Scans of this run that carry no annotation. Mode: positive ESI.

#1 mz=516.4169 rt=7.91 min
184.070:8 184.887:8 190.095:7 191.098:8 208.069:9 216.112:16 219.061:6 219.101:22 220.074:14 220.108:100 221.105:11 337.247:6 480.385:8 481.338:6

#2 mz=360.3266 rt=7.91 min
103.058:10 104.935:4 105.049:8 105.072:100 122.096:12 256.248:13 358.352:4 360.322:29

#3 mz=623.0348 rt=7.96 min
331.953:12 333.947:6 349.973:6 351.960:8 393.965:22 413.980:14 415.970:12 455.982:23 475.997:25 477.988:30 540.006:100 541.005:9 558.019:30 623.032:62

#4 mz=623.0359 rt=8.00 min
311.950:7 331.955:13 351.960:6 393.969:22 413.978:15 415.970:17 455.991:29 475.999:24 477.991:40 539.909:8 540.006:100 541.008:11 558.014:38 623.029:85

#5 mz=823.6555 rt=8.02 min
184.074:61 421.234:4 423.143:3 423.321:100 424.317:22 425.322:6 439.332:3 441.328:24 442.311:8 442.354:8 464.342:6 465.350:5 638.537:4 639.480:6

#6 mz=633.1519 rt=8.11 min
158.959:2 184.078:2 223.056:1 225.038:2 225.061:3 226.053:1 284.961:1 286.006:2 299.019:1 299.068:4 356.066:2 357.068:4 361.050:1 633.148:100

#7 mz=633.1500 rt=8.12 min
184.075:4 223.067:2 224.068:1 225.055:2 226.956:5 227.033:1 285.007:2 299.053:2 300.057:3 301.059:3 355.072:2 357.068:3 358.058:2 633.151:100

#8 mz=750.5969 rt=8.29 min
158.966:3 184.074:16 200.955:6 216.926:6 301.147:6 302.150:3 315.156:3 352.303:3 363.292:3 413.182:5 413.264:100 414.196:6 414.263:24 415.272:4

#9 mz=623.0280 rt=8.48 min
274.938:7 331.955:9 351.963:9 373.952:9 393.973:20 395.975:8 415.961:10 455.986:21 475.995:16 477.983:36 540.005:92 541.011:12 558.012:40 623.034:100

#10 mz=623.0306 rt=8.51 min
289.936:9 331.951:12 351.959:8 393.969:25 413.980:12 415.976:15 455.977:17 457.981:9 475.991:27 477.989:39 540.005:100 541.018:10 558.009:34 623.029:78

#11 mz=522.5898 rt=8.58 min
97.061:33 148.007:56 174.020:30 184.891:93 185.881:29 252.873:52 270.321:32 296.326:100 298.331:55 345.992:30 506.559:28

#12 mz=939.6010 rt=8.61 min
146.984:1 158.962:2 184.071:3 200.917:1 226.962:2 294.932:1 305.962:1 305.989:2 362.928:2 602.035:1 640.433:2 661.393:2 937.584:5 939.598:100

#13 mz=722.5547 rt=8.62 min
120.975:6 146.981:13 184.071:42 184.884:11 200.952:6 216.924:8 226.933:7 242.848:7 540.477:14 541.431:6 541.488:8 664.459:13 666.493:7 722.554:100

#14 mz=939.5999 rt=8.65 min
157.026:4 158.959:8 184.073:23 200.937:4 226.950:15 264.068:4 270.983:4 353.793:5 362.912:5 528.467:4 798.543:4 937.569:13 937.638:6 939.594:100

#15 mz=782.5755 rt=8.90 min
146.960:12 146.982:21 175.033:11 175.945:9 184.073:100 216.922:11 226.961:12 252.877:14 577.533:9 599.495:14 711.527:9 723.483:12 781.020:17 782.584:14

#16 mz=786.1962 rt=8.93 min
137.064:4 146.982:6 184.076:100 216.927:5 226.956:6 270.980:4 310.920:5 378.919:5 603.506:4 782.104:8 782.194:23 783.064:10 783.196:66 784.188:52

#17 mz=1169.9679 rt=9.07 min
200.960:4 226.952:3 294.956:3 405.313:100 406.241:3 406.311:21 407.317:5 423.317:48 424.322:14 446.346:10 447.343:3 448.346:2 787.561:2 787.629:4

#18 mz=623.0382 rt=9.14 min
216.916:15 226.951:44 331.957:24 352.806:14 393.972:25 395.975:20 413.973:19 415.970:21 455.988:14 475.995:22 477.995:44 540.008:100 558.016:39 623.040:85

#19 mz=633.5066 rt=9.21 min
158.968:7 226.953:13 238.256:7 264.265:13 268.262:10 313.285:8 318.223:7 319.221:18 321.238:24 322.232:6 375.261:7 631.351:6 631.481:87 633.500:100

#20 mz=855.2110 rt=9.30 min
167.058:2 223.060:2 226.950:3 299.061:4 300.054:2 355.039:2 355.074:5 356.067:3 357.066:4 359.035:2 360.033:1 361.038:2 373.103:1 855.210:100

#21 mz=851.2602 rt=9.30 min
167.062:23 223.063:45 226.948:17 285.013:19 299.063:29 300.034:18 355.071:100 356.069:41 357.067:26 359.021:34 361.027:20 371.081:19 373.074:16 429.083:19

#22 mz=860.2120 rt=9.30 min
200.954:8 216.924:14 226.953:18 294.934:7 301.211:7 352.901:11 856.112:12 856.214:64 856.942:6 857.007:9 857.212:100 858.023:8 858.212:77 858.434:7

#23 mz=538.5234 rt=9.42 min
172.870:5 200.946:5 216.910:4 236.239:6 252.224:5 252.260:18 253.255:5 264.213:9 264.265:100 265.272:24 282.279:22 283.284:8 336.801:5 536.607:6

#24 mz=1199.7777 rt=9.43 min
161.103:1 219.185:2 299.059:2 355.067:4 371.093:3 429.087:2 1196.832:2 1197.780:6 1199.779:100

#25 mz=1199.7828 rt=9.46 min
149.048:2 226.919:2 297.084:2 355.073:4 360.016:3 362.931:4 371.093:5 429.081:2 676.732:2 788.521:3 1197.237:2 1197.791:4 1198.205:3 1199.784:100

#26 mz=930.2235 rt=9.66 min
158.958:10 200.951:13 216.923:8 218.922:5 223.068:5 224.066:5 226.953:27 256.883:6 326.889:5 352.886:10 360.044:6 363.044:7 420.887:8 930.232:100

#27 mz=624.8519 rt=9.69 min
158.965:14 216.922:21 218.925:6 226.954:28 391.993:6 413.977:9 477.991:8 540.010:18 557.994:5 558.024:6 621.942:8 622.030:100 623.037:21 623.348:5

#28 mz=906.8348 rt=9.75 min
158.964:10 200.952:7 216.918:7 218.926:6 226.952:100 227.963:6 282.988:5 294.928:11 362.930:32 430.912:21 498.911:9 566.869:6 568.012:5 588.161:5

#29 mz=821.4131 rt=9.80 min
216.925:2 226.946:2 685.264:6 685.434:100 686.441:43 687.363:3 687.451:11

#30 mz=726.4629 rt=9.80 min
685.435:100 686.439:45 687.441:11

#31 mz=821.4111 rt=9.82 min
158.967:13 200.951:3 216.931:5 226.897:2 226.954:11 244.984:3 615.509:2 685.436:100 686.440:50 687.445:8 688.444:2 703.450:5 726.480:4 818.650:2

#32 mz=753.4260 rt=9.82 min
216.920:8 226.951:12 495.263:9 551.330:12 552.320:7 607.393:13 615.451:13 615.499:27 616.480:8 663.464:6 685.280:7 685.437:100 686.435:44 687.448:11

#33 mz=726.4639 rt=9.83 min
685.435:100 686.438:44 687.440:10

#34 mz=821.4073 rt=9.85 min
158.963:24 184.072:7 216.918:9 226.955:41 294.949:5 616.493:13 685.211:5 685.339:17 685.434:100 686.428:37 687.432:10 688.443:5 704.430:5 818.654:5

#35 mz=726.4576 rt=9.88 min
685.434:100 686.282:2 686.437:49 687.439:13

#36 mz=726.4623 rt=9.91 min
588.542:2 589.534:2 685.270:3 685.435:100 686.439:43 687.443:11

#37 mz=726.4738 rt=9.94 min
588.534:3 685.435:100 686.288:3 686.440:43 687.439:12

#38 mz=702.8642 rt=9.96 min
105.077:2 158.930:2 158.966:19 162.054:2 226.952:100 227.940:3 227.960:3 230.005:2 294.904:2 294.943:15 362.923:7 430.882:2 430.916:5

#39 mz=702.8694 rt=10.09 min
158.970:24 200.941:3 216.923:5 226.883:5 226.951:100 227.938:4 227.955:6 228.949:3 294.936:11 300.908:3 355.075:3 362.924:8 430.908:4 699.406:2

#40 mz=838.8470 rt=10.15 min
148.045:4 158.962:18 216.915:5 226.952:100 294.937:8 298.022:5 362.867:5 362.918:22 363.927:5 430.911:15 498.866:4 498.911:4 834.650:5 835.679:7

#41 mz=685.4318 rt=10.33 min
158.968:12 206.000:5 216.927:19 226.949:16 335.266:5 359.027:7 419.996:6 430.100:6 617.383:8 617.498:79 618.510:23 619.510:11 683.499:7 685.434:100

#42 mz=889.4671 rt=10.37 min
158.967:63 172.951:5 216.917:14 218.925:5 226.953:100 294.921:6 294.941:9 297.270:5 344.840:5 344.983:5 352.899:9 410.860:6 617.502:7 886.741:5

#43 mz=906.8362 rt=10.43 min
158.967:11 216.920:13 226.953:100 227.952:9 270.949:5 294.939:14 355.049:7 362.886:10 362.924:43 430.911:28 566.898:6 836.630:6 836.680:16 837.673:7

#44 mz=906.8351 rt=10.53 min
158.966:14 200.954:4 216.925:11 226.953:100 294.938:13 362.929:49 430.843:6 430.922:26 431.922:4 498.900:7 836.456:4 836.524:4 836.583:4 836.677:5

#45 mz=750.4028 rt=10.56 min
158.969:10 216.924:7 226.949:12 270.968:21 616.551:7 709.063:5 709.253:14 709.384:100 710.375:55 711.244:5 711.376:63 712.295:5 712.385:20 750.409:7

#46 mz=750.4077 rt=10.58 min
135.007:7 216.928:4 219.059:3 226.949:8 270.980:6 272.968:3 616.573:5 693.352:4 709.376:100 710.380:55 711.270:8 711.382:57 712.368:26 750.400:4

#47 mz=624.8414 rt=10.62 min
158.939:9 158.966:26 216.917:18 226.932:12 226.952:18 265.262:6 455.967:9 477.990:7 539.943:7 540.003:17 621.928:14 622.024:100 622.985:10 623.038:21

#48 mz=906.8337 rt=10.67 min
135.007:4 158.970:6 226.953:100 227.960:4 228.964:4 288.172:4 294.913:6 294.941:13 347.022:4 362.926:31 430.910:16 431.072:4 498.901:7 705.618:4

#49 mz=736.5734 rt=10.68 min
135.010:8 158.963:16 226.954:100 270.982:14 294.933:9 430.932:8 668.596:55 669.499:6 669.575:22 669.615:27 670.527:5 670.604:8 673.499:5

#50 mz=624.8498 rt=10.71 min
135.006:6 158.969:20 216.923:20 226.953:25 227.957:7 264.267:7 331.954:6 393.975:7 415.970:7 455.987:10 475.987:7 540.005:28 622.028:100 623.037:22

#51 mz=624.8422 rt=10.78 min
158.967:14 200.955:6 216.912:26 218.920:7 226.949:31 236.931:8 289.949:6 393.964:9 478.009:9 540.003:15 557.999:12 622.031:100 623.030:26 623.334:6

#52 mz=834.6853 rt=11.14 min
106.963:5 134.999:5 158.969:20 226.838:5 226.954:100 270.981:6 292.963:5 294.932:12 362.919:23 430.884:8 430.912:12 494.995:5 497.026:5 701.538:5

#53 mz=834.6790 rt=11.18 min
134.023:4 158.967:15 200.957:4 218.909:4 226.951:100 270.947:5 270.978:4 294.939:12 362.918:18 430.907:6 533.381:4

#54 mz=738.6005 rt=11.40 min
134.991:5 158.969:14 202.034:4 226.954:34 248.929:4 265.125:5 670.407:5 670.452:6 670.613:100 671.612:31 672.589:11 674.561:5

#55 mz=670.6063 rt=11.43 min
158.959:3 226.948:4 227.943:1 259.072:2 262.941:1 270.978:1 277.167:2 431.911:1 469.000:2 581.611:3 670.607:100

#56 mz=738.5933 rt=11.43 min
149.042:3 158.965:4 226.930:6 226.957:12 239.087:3 294.924:3 353.015:2 670.473:8 670.608:100 671.423:5 671.611:58 672.622:15 673.638:4 674.605:3

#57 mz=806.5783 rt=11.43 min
158.970:6 226.950:13 228.957:3 260.955:4 297.960:3 313.005:2 670.409:3 670.609:100 671.606:54 672.615:10 674.553:4 674.611:9

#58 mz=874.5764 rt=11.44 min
158.964:80 216.918:4 226.952:100 259.941:5 261.077:6 265.975:4 270.967:4 362.937:7 670.510:4 670.602:29 671.599:9 671.654:4 672.602:7 808.583:7

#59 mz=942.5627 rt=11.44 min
130.015:3 149.018:2 158.965:32 226.952:100 227.950:5 294.936:15 362.907:4 430.920:2 448.942:2 670.611:14 671.581:5 671.617:7 674.609:3

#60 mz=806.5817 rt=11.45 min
158.963:7 226.951:5 362.933:3 400.994:3 670.472:8 670.606:100 671.508:3 671.606:35 672.611:11 673.627:4 674.483:2 674.589:6

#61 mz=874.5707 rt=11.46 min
156.956:3 158.964:60 226.907:3 226.952:100 270.990:3 362.908:6 670.604:27 671.615:18 672.617:6 674.605:6

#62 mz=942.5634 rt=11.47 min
158.963:26 226.883:3 226.951:100 294.935:15 670.611:20 671.571:3 671.623:4 672.595:3 674.622:2

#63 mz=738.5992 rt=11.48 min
158.965:4 226.945:4 670.613:100 671.369:2 671.509:6 671.618:53 672.618:14 674.606:3

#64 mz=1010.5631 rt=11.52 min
158.968:23 226.953:100 227.946:6 228.955:3 265.964:3 294.886:3 294.933:8 362.925:5 363.922:2 430.909:3 490.863:3 498.891:3 670.611:14 671.607:3

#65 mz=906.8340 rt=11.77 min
149.049:3 158.963:9 200.956:3 226.950:100 228.957:3 256.923:3 294.933:10 311.001:3 362.925:18 430.917:25 431.925:3 498.850:4 498.900:7 566.887:3

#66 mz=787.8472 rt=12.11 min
135.003:17 158.960:24 184.072:8 226.953:100 243.901:6 243.941:26 244.968:8 256.941:7 270.962:6 294.935:21 311.002:6 379.916:6 515.897:7 524.815:6

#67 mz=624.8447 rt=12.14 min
158.962:21 200.953:27 216.920:30 218.919:11 226.950:27 333.952:9 393.962:7 476.004:6 477.984:7 540.002:17 560.271:5 621.902:7 622.027:100 623.032:28

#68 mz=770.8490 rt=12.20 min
158.966:17 184.075:4 226.952:100 227.951:4 228.948:2 294.942:9 362.927:15 363.916:3 430.906:10 498.891:3

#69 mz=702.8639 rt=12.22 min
158.966:22 226.950:100 227.953:3 294.938:3 362.926:10 430.912:6

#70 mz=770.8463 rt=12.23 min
158.964:20 226.951:100 227.955:4 294.937:6 362.923:21 430.909:13 498.893:3

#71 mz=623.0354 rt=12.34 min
290.925:9 331.955:17 393.972:22 413.975:26 415.972:21 416.947:7 455.992:24 457.991:9 475.994:26 477.989:37 540.007:100 541.013:15 558.016:30 623.034:89

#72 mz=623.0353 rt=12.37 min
289.942:10 331.961:12 351.958:8 353.957:10 393.967:26 413.976:12 415.970:13 455.986:24 475.987:20 477.981:27 540.004:82 541.009:13 558.018:26 623.034:100

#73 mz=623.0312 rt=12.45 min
289.943:7 331.951:11 351.959:8 393.972:18 395.964:6 413.971:14 415.968:10 455.988:22 475.996:20 477.989:40 540.004:94 541.008:15 558.016:28 623.033:100

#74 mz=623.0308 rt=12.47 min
269.935:7 331.954:14 393.970:20 413.980:16 415.968:13 455.989:17 457.980:6 475.995:26 477.990:40 478.988:7 540.004:92 541.009:17 558.021:34 623.028:100

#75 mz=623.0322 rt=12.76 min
289.943:7 331.953:13 351.960:11 393.969:21 413.976:12 415.975:13 455.987:22 457.985:7 475.990:19 477.987:39 540.006:100 541.008:11 558.017:31 623.032:86

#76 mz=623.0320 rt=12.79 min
331.951:11 351.960:11 373.962:6 393.971:23 413.976:14 415.972:14 455.986:20 457.982:6 475.996:21 477.990:39 540.007:100 541.008:9 558.017:35 623.033:96

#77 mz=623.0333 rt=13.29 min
289.941:9 331.952:15 351.960:11 353.953:7 393.968:28 413.975:18 415.972:17 455.988:23 475.993:25 477.991:42 540.007:100 541.010:13 558.018:36 623.033:95

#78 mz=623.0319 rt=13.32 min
289.944:6 331.955:10 351.961:10 393.970:23 413.976:16 415.970:14 455.988:22 457.984:6 475.993:24 477.990:43 540.007:100 541.007:12 558.018:34 623.032:96

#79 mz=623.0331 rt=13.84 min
289.944:7 331.954:14 351.960:11 393.968:23 413.974:15 415.967:18 455.986:24 457.981:8 475.994:23 477.988:40 540.005:100 541.009:12 558.020:33 623.032:92

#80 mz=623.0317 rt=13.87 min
289.942:7 331.953:13 351.958:9 393.970:21 413.976:15 415.971:13 455.985:19 457.982:7 475.990:22 477.989:40 540.006:100 541.009:13 558.016:34 623.030:89

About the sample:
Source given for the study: animalia
MS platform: maXis
Preparation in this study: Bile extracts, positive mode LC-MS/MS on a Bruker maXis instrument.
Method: positive mode LC-MS/MS, maXis
Material: bile
Data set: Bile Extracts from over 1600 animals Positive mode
